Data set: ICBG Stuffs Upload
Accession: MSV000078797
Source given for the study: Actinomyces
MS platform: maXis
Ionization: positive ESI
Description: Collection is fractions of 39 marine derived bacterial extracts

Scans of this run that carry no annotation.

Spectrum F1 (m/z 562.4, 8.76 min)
562.4 [100] 159.0 [83] 227.0 [58] 307.2 [33] 245.2 [30] 560.4 [28] 216.9 [27] 562.7 [25] 402.3 [24] 504.4 [23] 60.9 [23] 560.7 [22] 80.6 [22] 281.3 [22] 297.2 [22] 323.2 [22] 559.5 [22] 66.2 [21] 154.6 [21] 149.0 [21] 462.6 [20] 245.9 [20] 493.3 [20] 127.8 [19] 181.1 [19] 449.8 [19] 559.5 [19] 562.6 [19]

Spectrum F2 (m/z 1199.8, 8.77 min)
1199.8 [100] 219.2 [15] 921.6 [9] 227.0 [6] 1200.0 [5] 900.6 [5] 220.2 [3] 599.5 [3] 899.6 [3] 922.6 [3] 216.9 [3] 135.0 [3] 790.3 [3] 971.7 [3] 79.3 [3] 923.6 [3] 123.8 [2] 169.7 [2] 592.8 [2] 106.8 [2] 1197.1 [2] 241.3 [2] 362.9 [2] 564.2 [2] 675.3 [2] 732.4 [2] 922.7 [2] 502.5 [2]

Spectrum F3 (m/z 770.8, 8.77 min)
159.0 [100] 227.0 [97] 228.0 [34] 373.9 [25] 639.0 [19] 222.1 [19] 362.9 [18] 217.1 [17] 295.0 [17] 709.6 [17] 351.9 [16] 71.8 [16] 371.2 [16] 621.5 [16] 768.7 [16] 159.0 [16] 177.2 [16] 345.2 [16] 232.1 [15] 566.9 [15] 297.0 [15] 735.5 [15] 291.2 [14] 363.9 [14] 767.6 [14] 582.9 [14] 565.5 [14] 679.5 [14]

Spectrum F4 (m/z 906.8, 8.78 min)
227.0 [100] 159.0 [20] 430.9 [15] 160.0 [11] 362.9 [9] 301.2 [9] 66.8 [7] 885.9 [7] 848.2 [7] 476.4 [7] 403.2 [7] 497.4 [7] 206.2 [7] 294.9 [6] 195.1 [6] 894.5 [6] 201.8 [6] 341.1 [6] 849.2 [6] 513.4 [6] 903.6 [6] 193.1 [5] 218.6 [5] 503.3 [5] 734.9 [5] 112.9 [5] 207.0 [5] 222.0 [5]

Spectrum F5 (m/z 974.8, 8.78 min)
227.0 [100] 430.9 [51] 159.0 [29] 362.9 [22] 498.9 [16] 105.4 [15] 435.3 [15] 701.5 [15] 294.9 [14] 433.4 [14] 542.8 [14] 227.0 [13] 75.8 [13] 163.1 [13] 792.7 [13] 909.7 [13] 125.1 [13] 159.0 [12] 909.6 [12] 916.8 [11] 94.3 [11] 544.5 [11] 297.2 [11] 432.9 [11] 824.7 [11] 54.8 [11] 428.3 [11] 92.7 [10]

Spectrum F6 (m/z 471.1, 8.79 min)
172.1 [100] 154.8 [60] 116.1 [49] 301.9 [45] 172.1 [40] 333.3 [35] 173.1 [34] 261.1 [34] 315.1 [34] 471.1 [33] 227.9 [32] 277.0 [31] 117.1 [30] 302.9 [30] 469.4 [30] 471.3 [30] 192.1 [30] 471.4 [24] 371.2 [23] 173.0 [16] 63.0 [9]

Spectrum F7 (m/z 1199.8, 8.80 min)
1199.8 [100] 226.9 [12] 219.2 [11] 921.6 [6] 899.6 [6] 447.9 [4] 159.0 [4] 219.2 [3] 858.7 [3] 922.6 [3] 590.3 [3] 609.5 [3] 430.9 [3] 923.6 [3] 205.1 [3] 305.7 [3] 261.2 [3] 166.4 [3] 1199.6 [3] 301.2 [3] 816.7 [3] 220.2 [2] 301.2 [2] 317.9 [2] 352.9 [2] 183.9 [2] 620.3 [2] 703.8 [2]

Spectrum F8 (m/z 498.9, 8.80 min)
159.0 [100] 227.0 [30] 160.0 [26] 227.3 [24] 275.1 [24] 226.0 [22] 373.2 [22] 496.2 [21] 291.2 [20] 369.4 [20] 387.3 [20] 443.4 [19] 147.0 [17] 457.3 [17] 496.3 [17] 496.8 [17] 315.2 [15] 300.9 [12] 411.3 [12] 390.9 [10] 333.2 [7] 341.3 [6] 159.1 [5]

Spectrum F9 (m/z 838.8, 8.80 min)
227.0 [100] 159.0 [22] 430.9 [19] 362.9 [16] 564.2 [10] 463.4 [9] 823.5 [9] 88.0 [9] 107.1 [9] 740.4 [9] 95.4 [8] 242.9 [8] 107.1 [7] 556.7 [7] 355.2 [7] 629.5 [7] 668.8 [7] 592.8 [7] 838.7 [7] 261.1 [7] 352.9 [7] 823.7 [7] 838.5 [7] 115.6 [7] 244.9 [7] 247.6 [7] 382.3 [7] 304.1 [7]

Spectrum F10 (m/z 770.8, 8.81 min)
226.9 [100] 159.0 [35] 430.9 [24] 301.2 [20] 228.0 [14] 129.0 [13] 245.1 [13] 770.5 [13] 256.1 [12] 420.3 [12] 209.9 [12] 108.5 [12] 770.6 [11] 648.1 [11] 431.9 [11] 167.0 [11] 225.7 [11] 363.8 [11] 728.1 [11] 754.5 [11] 160.0 [10] 431.0 [10] 519.8 [10] 264.9 [10] 235.1 [10] 335.2 [10] 362.9 [10] 465.2 [10]

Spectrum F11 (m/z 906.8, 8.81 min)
227.0 [100] 362.9 [74] 430.9 [50] 854.8 [23] 790.5 [22] 339.1 [21] 294.9 [21] 209.9 [20] 523.8 [20] 101.0 [19] 159.0 [19] 160.0 [19] 101.6 [18] 162.3 [18] 268.1 [18] 469.1 [17] 383.2 [17] 159.0 [17] 574.8 [17] 216.9 [16] 125.2 [16] 271.0 [16] 437.2 [16] 771.5 [16] 275.8 [16] 433.0 [16] 719.3 [16] 770.6 [16]

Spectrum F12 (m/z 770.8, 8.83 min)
159.0 [100] 227.0 [70] 767.7 [23] 430.9 [21] 362.9 [17] 370.8 [16] 768.7 [13] 177.0 [13] 770.5 [12] 92.8 [12] 195.0 [12] 45.8 [12] 160.0 [11] 195.0 [11] 573.4 [11] 91.0 [11] 138.0 [11] 277.1 [11] 595.4 [11] 265.1 [11] 302.8 [10] 335.2 [10] 141.8 [10] 56.5 [10] 335.2 [10] 708.5 [10] 478.8 [10] 553.8 [10]

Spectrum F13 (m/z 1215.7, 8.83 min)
1215.7 [100] 227.0 [21] 595.8 [17] 964.7 [15] 800.8 [15] 207.1 [14] 61.0 [14] 738.7 [14] 990.6 [14] 284.8 [13] 263.1 [13] 830.8 [13] 201.0 [12] 242.9 [12] 430.9 [12] 674.5 [11] 719.7 [11] 151.0 [11] 465.9 [11] 1177.4 [11] 159.0 [11] 329.2 [11] 353.1 [11] 941.3 [11] 1009.1 [11] 402.9 [10] 1015.8 [10] 301.2 [10]

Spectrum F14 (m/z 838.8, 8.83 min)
227.0 [100] 159.0 [75] 362.9 [70] 294.9 [26] 430.9 [23] 146.0 [18] 563.4 [17] 176.6 [16] 795.7 [16] 363.9 [16] 292.2 [15] 163.1 [14] 467.2 [14] 810.5 [14] 147.1 [14] 228.0 [14] 73.8 [13] 201.5 [13] 659.5 [13] 773.7 [13] 68.1 [13] 189.0 [13] 571.4 [12] 836.6 [12] 142.0 [12] 198.0 [12] 581.4 [12] 838.8 [12]

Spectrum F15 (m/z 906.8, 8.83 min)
227.0 [100] 362.9 [45] 159.0 [20] 430.9 [15] 228.0 [15] 371.2 [13] 902.8 [12] 904.6 [12] 181.5 [11] 159.0 [11] 884.9 [11] 294.9 [10] 323.8 [10] 407.3 [10] 507.1 [10] 903.6 [10] 353.4 [10] 422.5 [10] 551.2 [10] 133.9 [9] 155.3 [9] 631.9 [9] 886.2 [9] 271.0 [9] 334.1 [9] 427.3 [9] 565.3 [9] 289.2 [9]

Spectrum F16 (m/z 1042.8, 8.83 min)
226.9 [100] 430.9 [45] 362.9 [38] 159.0 [20] 501.0 [19] 108.4 [16] 432.9 [16] 685.4 [16] 108.9 [16] 94.2 [15] 570.9 [15] 289.2 [15] 199.6 [15] 590.4 [14] 139.4 [14] 304.0 [14] 381.3 [14] 103.7 [14] 485.3 [14] 398.3 [13] 434.9 [13] 226.8 [13] 229.0 [13] 981.7 [13] 47.4 [13] 107.0 [13] 250.7 [13] 566.9 [13]

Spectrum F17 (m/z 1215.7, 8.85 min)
1215.7 [100] 226.9 [30] 159.0 [18] 556.8 [11] 556.5 [9] 598.9 [9] 378.9 [9] 430.9 [8] 540.9 [8] 181.5 [7] 1189.5 [7] 515.9 [7] 541.1 [7] 810.8 [7] 908.4 [7] 437.2 [7] 669.9 [7] 1003.7 [7] 207.0 [6] 362.9 [6] 566.9 [6] 603.4 [6] 714.8 [6] 507.2 [6] 1201.8 [6] 644.7 [6] 521.2 [6] 647.8 [6]

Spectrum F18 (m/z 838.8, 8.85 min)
227.0 [100] 159.0 [55] 362.9 [26] 430.9 [20] 566.9 [16] 228.0 [12] 727.7 [12] 429.8 [11] 137.0 [10] 278.2 [10] 254.9 [10] 813.8 [10] 219.2 [10] 627.1 [10] 80.4 [9] 180.6 [9] 195.1 [9] 830.6 [9] 159.0 [9] 296.0 [9] 88.7 [8] 126.2 [8] 123.0 [8] 835.7 [8] 403.9 [8] 434.6 [8] 759.5 [8] 791.0 [8]

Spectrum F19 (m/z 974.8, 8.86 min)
226.9 [100] 159.0 [47] 362.9 [37] 430.9 [26] 498.9 [25] 294.9 [21] 257.7 [19] 570.9 [18] 295.2 [17] 179.8 [15] 321.1 [15] 466.2 [15] 499.9 [15] 369.2 [14] 136.4 [14] 234.3 [14] 381.2 [14] 168.4 [13] 450.2 [13] 643.5 [13] 974.7 [13] 295.0 [12] 502.9 [12] 100.9 [12] 363.9 [12] 364.9 [12] 406.8 [12] 410.8 [12]

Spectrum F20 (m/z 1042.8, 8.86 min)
226.9 [100] 430.9 [59] 362.9 [58] 498.9 [25] 294.9 [22] 159.0 [21] 1011.1 [18] 1040.6 [18] 228.0 [17] 155.2 [16] 542.9 [15] 308.0 [15] 615.4 [15] 706.8 [15] 786.8 [15] 501.9 [15] 688.4 [15] 660.8 [15] 95.4 [14] 164.9 [14] 287.9 [14] 295.9 [14] 476.9 [14] 235.5 [13] 375.5 [13] 1037.2 [13] 174.5 [13] 147.6 [12]

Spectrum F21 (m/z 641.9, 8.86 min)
641.9 [100] 371.2 [45] 641.6 [42] 283.3 [41] 641.5 [35] 640.4 [33] 639.4 [32] 181.0 [27] 163.0 [26] 101.5 [25] 123.0 [25] 577.9 [25] 608.4 [24] 577.0 [24] 209.2 [23] 370.9 [22] 639.8 [22] 640.3 [22] 213.0 [21] 503.4 [21] 207.1 [21] 392.2 [21] 585.4 [21] 284.3 [20] 311.3 [20] 350.8 [20] 638.8 [20] 301.2 [20]

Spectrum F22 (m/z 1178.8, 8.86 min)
227.0 [100] 430.9 [43] 362.9 [42] 159.0 [38] 634.9 [31] 107.0 [30] 309.2 [28] 566.9 [28] 661.1 [25] 311.9 [24] 271.3 [24] 294.1 [24] 731.8 [24] 130.1 [23] 294.9 [23] 289.1 [22] 692.4 [22] 710.4 [22] 671.6 [22] 216.9 [21] 222.1 [21] 484.8 [19] 709.1 [19] 344.2 [19] 498.9 [19] 747.9 [19] 756.0 [19] 129.1 [18]

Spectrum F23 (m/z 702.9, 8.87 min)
227.0 [100] 159.0 [72] 91.0 [10] 683.1 [10] 362.9 [9] 46.9 [8] 533.3 [7] 50.2 [7] 483.9 [7] 228.0 [7] 458.8 [6] 633.4 [6] 700.5 [6] 161.0 [6] 692.8 [6] 139.0 [6] 215.0 [6] 227.0 [6] 230.1 [6] 370.8 [6] 235.1 [6] 285.3 [6] 251.2 [6] 417.4 [6] 135.0 [5] 230.9 [5] 354.9 [5] 401.2 [5]

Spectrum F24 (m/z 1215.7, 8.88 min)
1215.7 [100] 159.0 [27] 227.0 [20] 430.9 [16] 122.8 [14] 506.9 [13] 686.4 [13] 218.9 [13] 431.9 [12] 1193.8 [12] 407.1 [12] 1203.2 [11] 231.3 [11] 601.1 [11] 674.8 [11] 1072.1 [11] 491.1 [10] 570.9 [10] 607.5 [10] 183.1 [10] 281.1 [10] 398.0 [10] 539.4 [10] 782.8 [10] 669.6 [9] 787.8 [9] 826.8 [9] 140.9 [9]

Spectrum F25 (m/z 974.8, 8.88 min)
227.0 [100] 362.9 [84] 430.9 [35] 159.0 [34] 498.9 [21] 221.9 [17] 432.1 [16] 498.9 [15] 254.9 [15] 298.9 [15] 718.4 [15] 363.9 [14] 431.9 [14] 770.8 [13] 243.9 [13] 437.0 [13] 488.8 [13] 250.1 [12] 46.5 [12] 882.6 [12] 972.7 [12] 356.3 [12] 207.1 [11] 333.2 [11] 573.8 [11] 218.8 [11] 431.6 [11] 470.3 [11]

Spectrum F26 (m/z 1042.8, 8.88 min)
362.9 [100] 227.0 [96] 430.9 [82] 295.0 [50] 566.9 [44] 159.0 [40] 163.3 [36] 380.3 [35] 422.4 [32] 228.0 [30] 139.1 [28] 431.8 [28] 531.5 [26] 813.7 [26] 515.3 [25] 229.0 [25] 636.4 [25] 294.9 [23] 703.0 [23] 139.9 [22] 226.2 [22] 608.1 [22] 363.9 [20] 671.1 [20] 706.8 [20] 1040.7 [20] 340.2 [20] 498.9 [20]

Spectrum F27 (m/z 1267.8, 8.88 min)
1200.8 [100] 1199.8 [71] 227.0 [37] 1201.8 [29] 982.7 [28] 219.2 [23] 228.0 [21] 1202.8 [21] 362.9 [19] 430.9 [19] 242.9 [18] 714.7 [18] 1201.5 [18] 825.1 [18] 68.7 [17] 964.7 [17] 109.6 [17] 364.9 [16] 390.9 [16] 455.2 [16] 552.2 [16] 852.8 [16] 498.9 [16] 644.2 [16] 1199.9 [16] 810.9 [15] 660.8 [15] 683.4 [15]

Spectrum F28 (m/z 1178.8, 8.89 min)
227.0 [100] 159.0 [69] 362.9 [67] 430.9 [43] 566.9 [38] 99.6 [34] 445.7 [34] 113.6 [33] 428.5 [33] 171.4 [33] 559.3 [30] 920.7 [30] 322.4 [28] 666.5 [28] 1050.7 [27] 295.0 [27] 81.8 [26] 685.4 [26] 366.9 [25] 805.1 [25] 100.5 [25] 498.9 [25] 498.9 [24] 502.9 [24] 729.9 [24] 900.8 [24] 84.1 [24] 410.9 [24]

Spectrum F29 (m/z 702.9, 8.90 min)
227.0 [100] 159.0 [55] 700.0 [18] 294.9 [17] 183.0 [15] 366.9 [12] 289.9 [11] 430.9 [11] 181.1 [10] 433.1 [10] 434.2 [10] 267.1 [10] 469.1 [10] 683.5 [10] 156.5 [9] 228.0 [9] 283.0 [9] 295.9 [9] 700.6 [9] 443.2 [9] 370.3 [9] 664.4 [9] 91.0 [9] 261.4 [9] 678.5 [9] 422.9 [8] 465.2 [8] 178.3 [8]

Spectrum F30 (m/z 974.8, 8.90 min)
227.0 [100] 430.9 [67] 294.9 [36] 159.0 [30] 498.9 [21] 75.0 [17] 49.5 [16] 149.4 [16] 339.2 [15] 389.2 [15] 772.7 [15] 397.2 [14] 567.0 [14] 570.8 [14] 434.9 [13] 500.9 [13] 422.8 [13] 498.8 [13] 524.9 [13] 82.6 [12] 366.9 [12] 211.0 [12] 298.9 [12] 230.9 [12] 431.0 [12] 160.0 [12] 268.3 [12] 271.0 [12]

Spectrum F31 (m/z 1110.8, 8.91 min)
226.9 [100] 430.9 [71] 159.0 [69] 362.9 [61] 566.9 [39] 761.8 [25] 216.9 [24] 431.9 [22] 294.9 [20] 128.2 [20] 363.0 [19] 634.8 [19] 338.2 [18] 391.3 [18] 479.2 [18] 349.2 [18] 809.7 [18] 800.9 [17] 307.2 [17] 499.9 [17] 925.6 [17] 498.9 [16] 703.9 [16] 821.3 [16] 841.8 [16] 212.1 [16] 366.9 [16] 409.2 [16]

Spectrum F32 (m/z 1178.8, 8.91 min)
227.0 [100] 498.9 [57] 362.9 [53] 430.9 [35] 566.9 [35] 592.8 [35] 431.9 [29] 70.9 [28] 880.7 [27] 69.0 [27] 298.6 [24] 955.8 [24] 133.0 [23] 159.0 [22] 882.8 [22] 401.0 [22] 507.1 [22] 527.5 [22] 73.3 [21] 615.4 [21] 626.8 [21] 773.3 [21] 582.8 [21] 770.8 [21] 990.7 [21] 1159.7 [21] 634.9 [20] 634.9 [20]

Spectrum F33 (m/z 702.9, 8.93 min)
227.0 [100] 159.0 [42] 362.9 [16] 467.2 [10] 268.5 [9] 610.1 [9] 203.1 [9] 656.7 [9] 363.9 [9] 394.2 [9] 399.2 [8] 501.1 [8] 110.6 [7] 140.7 [7] 572.5 [7] 206.3 [7] 420.9 [7] 638.8 [7] 358.3 [7] 45.2 [7] 306.2 [7] 688.4 [7] 85.5 [7] 167.1 [7] 229.7 [7] 366.9 [7] 665.9 [7] 692.1 [7]

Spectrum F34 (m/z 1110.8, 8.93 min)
226.9 [100] 498.9 [23] 443.2 [17] 225.5 [16] 295.0 [16] 385.1 [15] 634.9 [14] 454.2 [14] 48.3 [14] 437.2 [13] 588.9 [13] 838.8 [13] 159.0 [12] 905.3 [12] 1013.8 [12] 179.5 [12] 357.3 [12] 868.4 [12] 409.2 [12] 1054.3 [12] 654.8 [11] 61.6 [11] 339.2 [11] 431.8 [11] 583.7 [11] 1002.6 [11] 311.9 [10] 333.1 [10]

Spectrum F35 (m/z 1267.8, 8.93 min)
1199.8 [100] 1200.8 [41] 226.9 [37] 696.4 [36] 585.5 [32] 219.2 [27] 227.0 [26] 896.7 [26] 610.9 [26] 526.9 [24] 591.8 [24] 571.0 [23] 1201.8 [23] 447.3 [23] 591.3 [23] 790.1 [22] 1144.6 [22] 177.0 [21] 375.2 [21] 637.4 [21] 1200.9 [21] 673.8 [21] 362.9 [20] 668.7 [20] 815.8 [20] 583.9 [19] 664.7 [19] 1202.8 [19]

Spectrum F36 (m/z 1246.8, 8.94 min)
362.9 [100] 227.0 [55] 100.6 [28] 753.8 [27] 148.7 [26] 702.3 [25] 107.1 [25] 1078.5 [24] 770.9 [23] 159.0 [22] 702.9 [22] 958.7 [21] 443.4 [21] 174.4 [20] 431.9 [20] 465.0 [20] 639.8 [20] 1068.8 [20] 466.2 [20] 567.9 [20] 814.8 [20] 439.2 [19] 703.0 [19] 827.8 [19] 70.6 [19] 430.9 [19] 498.9 [19] 1136.9 [18]

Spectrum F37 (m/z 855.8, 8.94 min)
226.9 [100] 201.0 [41] 445.2 [37] 398.9 [36] 159.0 [36] 364.9 [36] 409.3 [36] 641.9 [34] 402.2 [31] 674.1 [31] 229.0 [31] 243.9 [31] 591.4 [31] 853.7 [31] 181.9 [30] 242.9 [30] 379.9 [30] 638.8 [29] 722.1 [29] 759.8 [29] 556.8 [29] 692.8 [29] 248.0 [28] 402.2 [28] 663.0 [28] 56.8 [27] 227.1 [27] 306.4 [27]

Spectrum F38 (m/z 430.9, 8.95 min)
159.0 [100] 227.0 [46] 136.1 [39] 175.1 [31] 431.3 [29] 272.6 [28] 76.5 [25] 131.4 [24] 168.7 [24] 373.2 [24] 372.3 [23] 155.0 [22] 413.3 [22] 91.0 [21] 213.1 [21] 431.3 [20] 189.1 [19] 182.9 [17] 387.2 [17] 161.4 [15] 224.3 [14] 160.3 [11] 135.2 [9] 162.2 [5] 278.6 [3]

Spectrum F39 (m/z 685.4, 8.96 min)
685.4 [100] 217.2 [29] 529.3 [26] 394.7 [25] 683.2 [23] 683.4 [23] 683.6 [23] 91.0 [22] 125.0 [22] 393.1 [22] 475.3 [22] 84.0 [21] 359.0 [21] 669.6 [20] 683.6 [20] 393.8 [20] 365.2 [19] 478.9 [19] 681.6 [19] 683.1 [19] 223.1 [19] 240.2 [18] 646.9 [18] 257.1 [18] 628.5 [18] 431.4 [17] 685.6 [17] 429.3 [17]

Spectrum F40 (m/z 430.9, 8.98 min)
159.0 [100] 227.0 [43] 145.5 [32] 57.5 [31] 91.0 [31] 123.1 [31] 156.9 [28] 224.0 [27] 359.2 [27] 178.9 [26] 312.3 [26] 70.0 [26] 109.1 [25] 384.3 [25] 62.1 [22] 429.3 [22] 431.2 [20] 431.3 [18] 320.2 [16] 92.5 [16] 184.9 [9]

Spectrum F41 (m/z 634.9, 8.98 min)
227.0 [100] 159.0 [38] 145.1 [12] 50.5 [12] 610.1 [11] 614.4 [10] 609.4 [9] 610.7 [9] 84.9 [9] 291.2 [9] 635.1 [9] 600.4 [9] 87.4 [8] 303.9 [8] 489.3 [8] 283.3 [8] 362.9 [8] 430.9 [8] 477.4 [8] 570.0 [8] 193.1 [8] 228.0 [8] 452.3 [8] 203.1 [8] 228.9 [8] 431.3 [8] 432.9 [8] 535.3 [8]

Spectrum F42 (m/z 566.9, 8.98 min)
227.0 [100] 159.0 [77] 228.0 [22] 66.4 [20] 162.9 [19] 117.1 [18] 156.7 [18] 47.1 [18] 160.0 [17] 230.9 [17] 123.1 [16] 94.0 [15] 133.9 [15] 99.6 [15] 274.8 [15] 526.2 [14] 56.2 [14] 181.2 [13] 563.8 [13] 270.9 [13] 310.3 [13] 338.2 [13] 160.8 [12] 165.3 [12] 170.8 [12] 513.4 [12] 148.1 [12] 298.9 [11]

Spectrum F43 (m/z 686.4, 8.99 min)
686.4 [100] 226.9 [85] 272.1 [50] 348.0 [50] 354.2 [50] 684.4 [50] 605.9 [43] 538.0 [42] 315.2 [40] 643.5 [40] 252.1 [39] 620.9 [39] 664.1 [39] 683.6 [38] 683.5 [37] 401.3 [36] 678.8 [36] 628.5 [35] 529.3 [34] 653.4 [34] 261.1 [33] 371.1 [33] 563.2 [33] 355.1 [32] 420.9 [32] 686.6 [32] 402.8 [31] 683.5 [31]

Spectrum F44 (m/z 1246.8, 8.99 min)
227.0 [100] 362.9 [51] 430.9 [50] 566.9 [36] 634.9 [21] 498.9 [20] 283.0 [19] 683.7 [19] 702.9 [19] 269.0 [19] 137.1 [19] 533.1 [18] 587.5 [18] 645.4 [18] 213.0 [17] 363.9 [16] 828.7 [16] 1021.7 [16] 551.2 [16] 982.7 [16] 410.9 [16] 430.8 [16] 478.1 [16] 627.6 [16] 293.0 [15] 635.9 [15] 882.7 [15] 994.2 [15]

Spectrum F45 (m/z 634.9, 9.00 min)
227.0 [100] 159.0 [98] 362.9 [24] 212.8 [19] 610.7 [16] 229.0 [15] 305.4 [15] 632.4 [14] 92.0 [14] 384.8 [14] 83.8 [13] 391.2 [13] 228.0 [13] 458.8 [13] 634.9 [13] 74.4 [13] 522.8 [13] 162.9 [12] 161.0 [12] 177.1 [12] 397.3 [12] 632.6 [12] 293.1 [12] 535.5 [12] 591.7 [12] 97.1 [11] 307.1 [11] 471.2 [11]

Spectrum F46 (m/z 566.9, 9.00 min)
159.0 [100] 227.0 [49] 46.9 [12] 145.7 [11] 221.5 [11] 564.6 [11] 141.0 [10] 148.1 [10] 132.6 [10] 519.3 [10] 230.1 [9] 249.0 [9] 80.6 [9] 182.6 [9] 227.9 [9] 199.2 [8] 296.3 [8] 333.3 [8] 505.4 [8] 230.9 [8] 565.3 [8] 160.0 [8] 567.3 [8] 121.1 [7] 466.4 [7] 499.2 [7] 564.4 [7] 362.9 [7]

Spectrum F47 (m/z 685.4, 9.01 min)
685.4 [100] 366.9 [44] 227.0 [40] 333.3 [37] 186.7 [36] 61.7 [35] 246.2 [35] 616.6 [33] 329.2 [32] 664.1 [32] 664.4 [32] 682.4 [32] 680.9 [30] 162.7 [30] 667.6 [30] 682.0 [29] 329.2 [28] 367.8 [28] 403.3 [28] 585.4 [28] 106.2 [27] 165.1 [27] 181.1 [27] 428.3 [27] 683.6 [27] 683.8 [27] 683.3 [26] 345.1 [26]

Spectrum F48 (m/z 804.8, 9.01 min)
226.9 [100] 159.0 [44] 362.9 [37] 801.6 [36] 298.9 [35] 373.2 [32] 258.1 [31] 430.9 [30] 495.8 [29] 599.8 [29] 646.4 [27] 294.9 [27] 802.7 [26] 82.8 [25] 165.0 [25] 192.4 [25] 243.9 [25] 421.8 [25] 763.5 [25] 805.0 [25] 606.9 [24] 517.3 [23] 49.1 [23] 802.0 [23] 371.2 [22] 395.0 [22] 572.4 [22] 230.9 [22]

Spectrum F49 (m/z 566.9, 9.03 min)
227.0 [100] 159.0 [60] 160.0 [23] 76.6 [12] 200.2 [12] 144.3 [12] 280.9 [12] 565.4 [12] 72.7 [11] 162.9 [11] 227.9 [11] 393.3 [11] 149.5 [10] 418.3 [10] 91.0 [10] 116.8 [10] 152.1 [10] 366.8 [10] 563.2 [10] 140.7 [10] 228.9 [10] 371.2 [9] 46.8 [9] 252.9 [9] 323.2 [9] 298.9 [9] 454.1 [9] 565.3 [9]

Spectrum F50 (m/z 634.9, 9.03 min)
227.0 [100] 159.0 [64] 362.9 [20] 227.0 [19] 611.8 [14] 82.4 [12] 159.0 [12] 610.1 [11] 289.1 [10] 124.3 [10] 445.3 [10] 502.9 [10] 108.1 [9] 162.6 [9] 563.4 [9] 223.1 [9] 598.4 [9] 133.7 [8] 435.2 [8] 565.1 [8] 193.1 [8] 430.9 [8] 513.3 [8] 519.3 [8] 133.1 [8] 568.4 [8] 161.2 [8] 183.9 [8]

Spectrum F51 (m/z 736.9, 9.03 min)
227.0 [100] 362.9 [24] 159.0 [22] 736.5 [21] 381.3 [18] 254.9 [17] 736.8 [16] 466.2 [14] 541.0 [14] 139.1 [14] 229.5 [14] 80.3 [14] 703.5 [14] 391.3 [13] 130.8 [13] 230.9 [13] 437.2 [13] 192.0 [12] 329.2 [12] 734.8 [12] 84.4 [12] 107.1 [12] 672.6 [12] 165.1 [12] 371.2 [11] 711.8 [11] 130.9 [11] 305.0 [11]
